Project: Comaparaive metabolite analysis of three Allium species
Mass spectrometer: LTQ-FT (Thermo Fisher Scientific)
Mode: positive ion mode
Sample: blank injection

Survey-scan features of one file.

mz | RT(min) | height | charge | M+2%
142.097 | 25.83 | 4.7e4 | - | -
539.618 | 25.83 | 1.7e4 | - | -
309.997 | 25.83 | 1.4e4 | - | -
195.088 | 25.86 | 2.2e4 | - | -
294.264 | 25.92 | 1.4e4 | - | -
610.302 | 25.92 | 1.1e4 | - | -
315.097 | 25.92 | 1.1e4 | - | -
282.101 | 25.95 | 4.4e4 | - | -
249.206 | 25.97 | 3.1e4 | - | -
359.742 | 25.97 | 1.6e4 | - | -
538.147 | 25.97 | 1.6e4 | - | -
556.171 | 25.97 | 1.3e4 | - | -
1146.750 | 25.97 | 1.2e4 | - | -
381.017 | 25.97 | 1.2e4 | - | -
306.999 | 26.01 | 3.8e4 | - | -
308.000 | 26.01 | 1.4e4 | - | -
267.236 | 26.07 | 1.2e4 | - | -
274.006 | 26.07 | 9.8e3 | - | -
810.847 | 26.07 | 9.4e3 | - | -
539.145 | 26.09 | 1.0e4 | - | -
541.280 | 26.13 | 2.0e4 | - | -
317.090 | 26.13 | 1.3e4 | - | -
702.212 | 26.13 | 1.2e4 | - | -
142.098 | 26.15 | 3.9e4 | - | -
378.029 | 26.15 | 1.3e4 | - | -
376.021 | 26.15 | 8.3e3 | - | -
555.174 | 26.19 | 1.8e4 | - | -
818.411 | 26.19 | 1.4e4 | - | -
406.923 | 26.19 | 1.4e4 | - | -
199.988 | 26.24 | 1.1e4 | - | -
195.088 | 26.27 | 2.0e4 | - | -
380.022 | 26.27 | 1.7e4 | - | -
610.303 | 26.27 | 1.2e4 | - | -
381.035 | 26.33 | 2.9e4 | - | -
249.206 | 26.33 | 2.8e4 | - | -
236.164 | 26.33 | 2.6e4 | - | -
269.810 | 26.33 | 1.7e4 | - | -
559.253 | 26.36 | 2.0e4 | - | -
628.210 | 26.39 | 1.4e4 | - | -
578.812 | 26.39 | 1.2e4 | - | -
540.946 | 26.42 | 4.7e4 | - | -
142.097 | 26.42 | 4.1e4 | - | -
1146.750 | 26.42 | 1.4e4 | - | -
818.912 | 26.42 | 1.4e4 | - | -
541.280 | 26.45 | 2.2e4 | - | -
629.192 | 26.45 | 1.7e4 | - | -
539.625 | 26.48 | 1.9e4 | - | -
810.894 | 26.51 | 4.1e4 | - | -
235.178 | 26.51 | 2.8e4 | - | -
242.074 | 26.51 | 2.5e4 | - | -
224.185 | 26.51 | 1.9e4 | - | -
379.040 | 26.54 | 3.8e4 | - | -
381.017 | 26.54 | 1.2e4 | - | -
142.097 | 26.57 | 4.7e4 | - | -
578.310 | 26.57 | 2.1e4 | - | -
308.000 | 26.57 | 1.1e4 | - | -
227.983 | 26.60 | 2.4e4 | - | -
274.006 | 26.60 | 2.0e4 | - | -
249.206 | 26.63 | 3.3e4 | - | -
142.098 | 26.63 | 3.3e4 | - | -
419.190 | 26.63 | 1.9e4 | - | -
382.029 | 26.66 | 2.2e4 | - | -
223.015 | 26.66 | 1.2e4 | - | -
625.274 | 26.69 | 1.3e4 | - | -
207.159 | 26.72 | 2.8e4 | - | -
382.029 | 26.72 | 1.5e4 | - | -
559.253 | 26.72 | 1.4e4 | - | -
224.187 | 26.72 | 1.4e4 | - | -
535.051 | 26.72 | 1.2e4 | - | -
379.029 | 26.72 | 7.3e3 | - | -
243.071 | 26.75 | 2.5e4 | - | -
359.748 | 26.75 | 2.3e4 | - | -
818.410 | 26.75 | 2.0e4 | - | -
269.813 | 26.75 | 1.9e4 | - | -
317.090 | 26.75 | 1.4e4 | - | -
610.293 | 26.78 | 2.6e4 | - | -
539.619 | 26.78 | 2.5e4 | - | -
556.172 | 26.78 | 1.6e4 | - | -
207.159 | 26.87 | 1.9e4 | - | -
377.047 | 26.87 | 7.1e3 | - | -
359.750 | 26.93 | 1.7e4 | - | -
810.344 | 26.93 | 1.2e4 | - | -
610.302 | 26.93 | 8.7e3 | - | -
241.076 | 26.96 | 2.0e4 | - | -
460.034 | 26.96 | 1.6e4 | - | -
539.627 | 26.99 | 1.4e4 | - | -
223.064 | 27.02 | 3.1e4 | - | -
315.096 | 27.02 | 8.8e3 | - | -
377.041 | 27.05 | 4.9e4 | - | -
1118.756 | 27.05 | 1.1e4 | - | -
142.097 | 27.08 | 3.5e4 | - | -
818.411 | 27.08 | 2.0e4 | 2 | -
810.891 | 27.08 | 1.6e4 | - | -
242.077 | 27.08 | 1.1e4 | - | -
419.441 | 27.14 | 2.2e4 | - | -
242.077 | 27.17 | 1.2e4 | - | -
415.017 | 27.17 | 7.2e3 | - | -
142.097 | 27.20 | 3.9e4 | - | -
266.232 | 27.23 | 4.6e4 | - | -
223.015 | 27.23 | 1.2e4 | - | -
609.237 | 27.23 | 8.4e3 | - | -
419.190 | 27.27 | 1.7e4 | - | -
309.997 | 27.27 | 1.3e4 | - | -
227.983 | 27.30 | 2.7e4 | - | -
242.074 | 27.30 | 2.3e4 | - | -
294.264 | 27.30 | 1.6e4 | - | -
610.303 | 27.30 | 1.5e4 | - | -
390.111 | 27.30 | 1.1e4 | - | -
241.077 | 27.33 | 2.1e4 | - | -
308.000 | 27.33 | 1.6e4 | - | -
810.345 | 27.33 | 1.3e4 | - | -
264.090 | 27.36 | 2.0e4 | - | -
541.279 | 27.39 | 2.0e4 | - | -
249.206 | 27.42 | 3.3e4 | - | -
556.172 | 27.42 | 1.6e4 | - | -
242.074 | 27.45 | 2.8e4 | - | -
235.179 | 27.48 | 3.0e4 | - | -
1103.698 | 27.48 | 1.7e4 | - | -
382.029 | 27.54 | 1.8e4 | - | -
630.190 | 27.57 | 1.5e4 | - | -
294.263 | 27.57 | 9.0e3 | - | -
1147.093 | 27.60 | 2.1e4 | - | -
215.850 | 27.60 | 1.5e4 | - | -
267.236 | 27.60 | 1.3e4 | - | -
198.185 | 27.63 | 1.6e4 | - | -
559.253 | 27.63 | 1.6e4 | - | -
558.919 | 27.67 | 3.8e4 | - | -
308.000 | 27.67 | 2.2e4 | - | -
419.441 | 27.67 | 1.8e4 | - | -
199.988 | 27.67 | 1.4e4 | - | -
628.220 | 27.67 | 1.1e4 | - | -
142.097 | 27.70 | 4.9e4 | - | -
610.260 | 27.70 | 1.7e4 | - | -
269.811 | 27.72 | 1.8e4 | - | -
818.913 | 27.72 | 1.4e4 | - | -
481.950 | 27.72 | 1.2e4 | - | -
609.239 | 27.72 | 1.1e4 | - | -
612.288 | 27.72 | 1.1e4 | - | -
381.035 | 27.79 | 2.8e4 | - | -
381.017 | 27.79 | 1.3e4 | - | -
142.098 | 27.82 | 3.2e4 | - | -
195.087 | 27.82 | 2.0e4 | - | -
315.087 | 27.85 | 1.2e4 | - | -
223.063 | 27.91 | 3.3e4 | - | -
243.071 | 27.91 | 2.7e4 | - | -
818.411 | 28.00 | 1.6e4 | - | -
236.164 | 28.03 | 2.3e4 | - | -
559.253 | 28.03 | 1.3e4 | - | -
266.232 | 28.06 | 4.5e4 | - | -
223.064 | 28.06 | 4.1e4 | - | -
199.988 | 28.06 | 1.0e4 | - | -
539.618 | 28.09 | 2.3e4 | - | -
267.236 | 28.15 | 1.7e4 | - | -
242.074 | 28.18 | 3.0e4 | - | -
359.748 | 28.18 | 2.5e4 | - | -
308.000 | 28.21 | 1.6e4 | - | -
613.163 | 28.25 | 1.2e4 | - | -
481.950 | 28.25 | 1.1e4 | - | -
609.068 | 28.28 | 1.0e4 | - | -
612.287 | 28.31 | 1.2e4 | - | -
382.028 | 28.34 | 2.0e4 | - | -
236.164 | 28.37 | 2.3e4 | - | -
559.253 | 28.37 | 1.7e4 | - | -
610.303 | 28.37 | 1.3e4 | - | -
480.942 | 28.37 | 9.4e3 | - | -
266.232 | 28.40 | 4.2e4 | - | -
818.913 | 28.43 | 1.2e4 | - | -
1132.734 | 28.43 | 1.2e4 | - | -
223.064 | 28.46 | 3.8e4 | - | -
249.206 | 28.46 | 2.8e4 | - | -
633.976 | 28.46 | 2.2e4 | - | -
269.811 | 28.46 | 1.9e4 | - | -
811.876 | 28.46 | 9.2e3 | - | -
243.071 | 28.49 | 3.5e4 | - | -
235.176 | 28.53 | 2.0e4 | - | -
142.098 | 28.53 | 1.4e4 | - | -
223.064 | 28.56 | 4.2e4 | - | -
382.028 | 28.56 | 1.4e4 | - | -
390.111 | 28.62 | 1.2e4 | - | -
242.074 | 28.69 | 3.5e4 | - | -
359.748 | 28.69 | 2.2e4 | - | -
539.624 | 28.69 | 2.2e4 | - | -
381.017 | 28.72 | 1.6e4 | - | -
382.028 | 28.72 | 1.4e4 | - | -
294.264 | 28.72 | 1.0e4 | - | -
480.941 | 28.72 | 9.6e3 | - | -
266.232 | 28.76 | 4.9e4 | - | -
638.270 | 28.76 | 1.4e4 | - | -
264.090 | 28.79 | 2.6e4 | - | -
481.950 | 28.79 | 1.0e4 | - | -
224.186 | 28.82 | 2.5e4 | - | -
419.441 | 28.82 | 1.6e4 | - | -
610.294 | 28.85 | 3.1e4 | - | -
249.206 | 28.85 | 2.7e4 | - | -
1120.724 | 28.85 | 2.4e4 | - | -
630.190 | 28.85 | 1.1e4 | - | -
242.076 | 28.89 | 1.7e4 | - | -
215.849 | 28.89 | 1.5e4 | - | -
539.146 | 28.89 | 1.0e4 | - | -
315.087 | 28.92 | 1.2e4 | - | -
609.309 | 28.95 | 1.0e4 | - | -
264.090 | 28.98 | 2.2e4 | - | -
818.912 | 28.98 | 1.9e4 | - | -
308.000 | 28.98 | 1.7e4 | - | -
555.174 | 28.98 | 1.6e4 | - | -
381.035 | 29.02 | 3.1e4 | - | -
610.261 | 29.02 | 1.6e4 | - | -
269.811 | 29.05 | 1.9e4 | - | -
391.284 | 29.05 | 1.7e4 | - | -
629.192 | 29.08 | 2.0e4 | - | -
382.028 | 29.08 | 1.9e4 | - | -
612.165 | 29.08 | 1.2e4 | - | -
264.090 | 29.11 | 2.7e4 | - | -
142.097 | 29.18 | 3.4e4 | - | -
811.451 | 29.18 | 1.1e4 | - | -
198.185 | 29.21 | 1.9e4 | - | -
1123.674 | 29.21 | 1.6e4 | - | -
810.345 | 29.21 | 1.2e4 | - | -
236.179 | 29.21 | 7.9e3 | - | -
227.983 | 29.34 | 2.3e4 | - | -
142.097 | 29.38 | 3.8e4 | - | -
236.184 | 29.41 | 4.9e4 | - | -
555.174 | 29.41 | 1.9e4 | - | -
556.173 | 29.41 | 1.3e4 | - | -
612.166 | 29.41 | 1.2e4 | - | -
381.017 | 29.44 | 1.2e4 | - | -
264.090 | 29.47 | 2.7e4 | - | -
489.036 | 29.47 | 1.4e4 | - | -
223.064 | 29.51 | 4.3e4 | - | -
223.014 | 29.54 | 1.5e4 | - | -
266.232 | 29.57 | 4.1e4 | - | -
559.254 | 29.57 | 2.0e4 | - | -
811.376 | 29.60 | 2.5e4 | - | -
382.028 | 29.60 | 2.0e4 | - | -
242.077 | 29.60 | 1.6e4 | - | -
199.988 | 29.64 | 1.1e4 | - | -
142.097 | 29.67 | 3.9e4 | - | -
242.074 | 29.70 | 3.3e4 | - | -
269.812 | 29.70 | 1.8e4 | - | -
811.450 | 29.70 | 1.1e4 | - | -
315.098 | 29.73 | 1.0e4 | - | -
249.206 | 29.76 | 2.9e4 | - | -
539.625 | 29.76 | 2.5e4 | - | -
625.275 | 29.80 | 1.7e4 | - | -
389.116 | 29.80 | 9.0e3 | - | -
308.000 | 29.83 | 1.0e4 | - | -
534.041 | 29.83 | 6.8e3 | - | -
378.025 | 29.93 | 3.0e4 | - | -
812.419 | 29.93 | 2.0e4 | - | -
241.070 | 29.93 | 2.0e4 | - | -
283.100 | 29.93 | 1.8e4 | - | -
419.190 | 29.93 | 1.8e4 | - | -
818.410 | 29.93 | 1.6e4 | - | -
810.875 | 29.96 | 4.8e4 | - | -
556.172 | 29.96 | 1.5e4 | - | -
391.108 | 29.96 | 1.5e4 | - | -
243.071 | 29.99 | 4.1e4 | - | -
142.097 | 29.99 | 3.7e4 | - | -
539.617 | 29.99 | 2.4e4 | - | -
382.028 | 29.99 | 1.9e4 | - | -
198.185 | 29.99 | 1.2e4 | - | -
559.253 | 30.02 | 2.6e4 | - | -
195.088 | 30.02 | 1.5e4 | - | -
182.985 | 30.02 | 1.1e4 | - | -
266.232 | 30.06 | 4.5e4 | - | -
1118.686 | 30.06 | 1.3e4 | - | -
269.813 | 30.09 | 1.9e4 | - | -
630.190 | 30.09 | 1.1e4 | - | -
812.418 | 30.15 | 2.2e4 | - | -
612.288 | 30.15 | 1.0e4 | - | -
249.206 | 30.19 | 2.7e4 | - | -
489.036 | 30.22 | 1.2e4 | - | -
142.097 | 30.25 | 4.0e4 | - | -
227.983 | 30.25 | 2.4e4 | - | -
242.077 | 30.25 | 1.6e4 | - | -
309.997 | 30.29 | 1.3e4 | - | -
284.097 | 30.32 | 1.9e4 | - | -
818.412 | 30.35 | 1.7e4 | 2 | -
534.060 | 30.35 | 1.1e4 | - | -
555.174 | 30.38 | 1.5e4 | - | -
578.812 | 30.42 | 1.7e4 | - | -
380.023 | 30.42 | 1.6e4 | - | -
377.046 | 30.42 | 1.1e4 | - | -
227.983 | 30.48 | 2.0e4 | - | -
283.104 | 30.48 | 1.5e4 | - | -
470.356 | 30.48 | 1.1e4 | - | -
391.284 | 30.52 | 1.7e4 | - | -
315.089 | 30.52 | 1.5e4 | - | -
610.294 | 30.55 | 3.1e4 | - | -
628.193 | 30.55 | 3.0e4 | - | -
269.809 | 30.55 | 1.9e4 | - | -
481.950 | 30.55 | 1.4e4 | - | -
249.206 | 30.58 | 2.8e4 | - | -
464.131 | 30.58 | 1.1e4 | - | -
818.411 | 30.62 | 1.6e4 | - | -
142.097 | 30.65 | 4.6e4 | - | -
558.919 | 30.65 | 3.6e4 | - | -
242.074 | 30.68 | 4.5e4 | - | -
609.069 | 30.68 | 1.5e4 | - | -
1132.736 | 30.68 | 9.9e3 | - | -
198.185 | 30.71 | 1.2e4 | - | -
359.751 | 30.75 | 2.1e4 | - | -
195.088 | 30.75 | 1.9e4 | - | -
381.017 | 30.75 | 1.8e4 | - | -
539.602 | 30.75 | 1.7e4 | - | -
609.240 | 30.75 | 1.2e4 | - | -
317.095 | 30.75 | 1.0e4 | - | -
223.064 | 30.78 | 4.5e4 | - | -
811.435 | 30.78 | 2.1e4 | - | -
810.845 | 30.81 | 1.2e4 | - | -
556.172 | 30.84 | 1.5e4 | - | -
382.029 | 30.88 | 1.7e4 | - | -
242.077 | 30.94 | 1.6e4 | - | -
682.089 | 30.94 | 1.4e4 | - | -
391.108 | 30.94 | 1.2e4 | - | -
389.116 | 30.97 | 1.0e4 | - | -
812.417 | 31.01 | 2.6e4 | - | -
811.389 | 31.01 | 1.2e4 | - | -
242.074 | 31.04 | 4.5e4 | - | -
223.015 | 31.07 | 1.7e4 | - | -
269.812 | 31.11 | 2.9e4 | - | -
811.451 | 31.11 | 8.7e3 | - | -
283.104 | 31.14 | 1.2e4 | - | -
559.253 | 31.17 | 2.0e4 | - | -
539.603 | 31.17 | 1.6e4 | - | -
810.845 | 31.17 | 1.1e4 | - | -
316.087 | 31.17 | 1.0e4 | - | -
610.294 | 31.20 | 3.0e4 | - | -
215.849 | 31.20 | 1.9e4 | - | -
419.190 | 31.24 | 2.4e4 | - | -
609.309 | 31.24 | 9.9e3 | - | -
347.085 | 31.27 | 2.1e4 | - | -
236.186 | 31.27 | 1.0e4 | - | -
534.060 | 31.27 | 1.0e4 | - | -
359.746 | 31.30 | 1.9e4 | - | -
376.031 | 31.37 | 2.3e4 | - | -
382.029 | 31.43 | 1.8e4 | - | -
266.232 | 31.47 | 3.7e4 | - | -
539.618 | 31.47 | 2.4e4 | - | -
284.097 | 31.50 | 2.1e4 | - | -
629.192 | 31.50 | 1.6e4 | - | -
269.814 | 31.53 | 1.7e4 | - | -
470.357 | 31.56 | 1.6e4 | - | -
481.141 | 31.56 | 9.4e3 | - | -
242.075 | 31.60 | 3.2e4 | - | -
578.311 | 31.60 | 3.1e4 | - | -
142.098 | 31.63 | 2.9e4 | - | -
1103.699 | 31.66 | 2.2e4 | - | -
227.983 | 31.66 | 2.0e4 | - | -
269.809 | 31.66 | 1.7e4 | - | -
579.117 | 31.69 | 1.2e4 | - | -
818.412 | 31.73 | 1.3e4 | - | -
243.071 | 31.76 | 4.7e4 | - | -
1124.679 | 31.76 | 1.1e4 | - | -
242.074 | 31.79 | 5.2e4 | - | -
269.810 | 31.79 | 1.7e4 | - | -
539.622 | 31.83 | 2.2e4 | - | -
242.074 | 31.96 | 3.4e4 | - | -
142.097 | 31.99 | 3.5e4 | - | -
535.051 | 31.99 | 2.8e4 | - | -
378.042 | 31.99 | 2.1e4 | - | -
223.064 | 32.02 | 5.0e4 | - | -
1103.701 | 32.02 | 2.5e4 | - | -
264.090 | 32.05 | 3.6e4 | - | -
382.029 | 32.09 | 1.8e4 | - | -
536.048 | 32.09 | 1.4e4 | - | -
556.172 | 32.09 | 1.3e4 | - | -
391.284 | 32.15 | 1.8e4 | - | -
609.309 | 32.15 | 1.1e4 | - | -
359.748 | 32.18 | 1.8e4 | - | -
264.090 | 32.22 | 3.8e4 | - | -
227.983 | 32.22 | 1.8e4 | - | -
555.175 | 32.22 | 1.4e4 | - | -
579.117 | 32.22 | 1.3e4 | - | -
480.942 | 32.22 | 1.3e4 | - | -
317.090 | 32.25 | 4.0e4 | - | -
538.148 | 32.25 | 1.7e4 | - | -
609.240 | 32.25 | 1.3e4 | - | -
380.043 | 32.25 | 9.6e3 | - | -
389.116 | 32.28 | 1.2e4 | - | -
1118.759 | 32.28 | 1.1e4 | - | -
242.074 | 32.31 | 4.5e4 | - | -
215.848 | 32.31 | 2.0e4 | - | -
481.950 | 32.31 | 1.8e4 | - | -
282.096 | 32.35 | 1.4e4 | - | -
142.097 | 32.38 | 3.3e4 | - | -
241.077 | 32.41 | 3.6e4 | - | -
377.045 | 32.41 | 1.1e4 | - | -
376.032 | 32.44 | 2.4e4 | - | -
539.618 | 32.44 | 2.3e4 | - | -
382.029 | 32.44 | 1.8e4 | - | -
380.036 | 32.44 | 1.7e4 | - | -
811.937 | 32.44 | 1.0e4 | - | -
812.418 | 32.48 | 2.6e4 | - | -
810.344 | 32.48 | 1.7e4 | - | -
375.943 | 32.48 | 1.1e4 | - | -
378.017 | 32.48 | 8.8e3 | - | -
559.253 | 32.54 | 1.9e4 | - | -
406.138 | 32.54 | 1.8e4 | - | -
215.848 | 32.54 | 1.7e4 | - | -
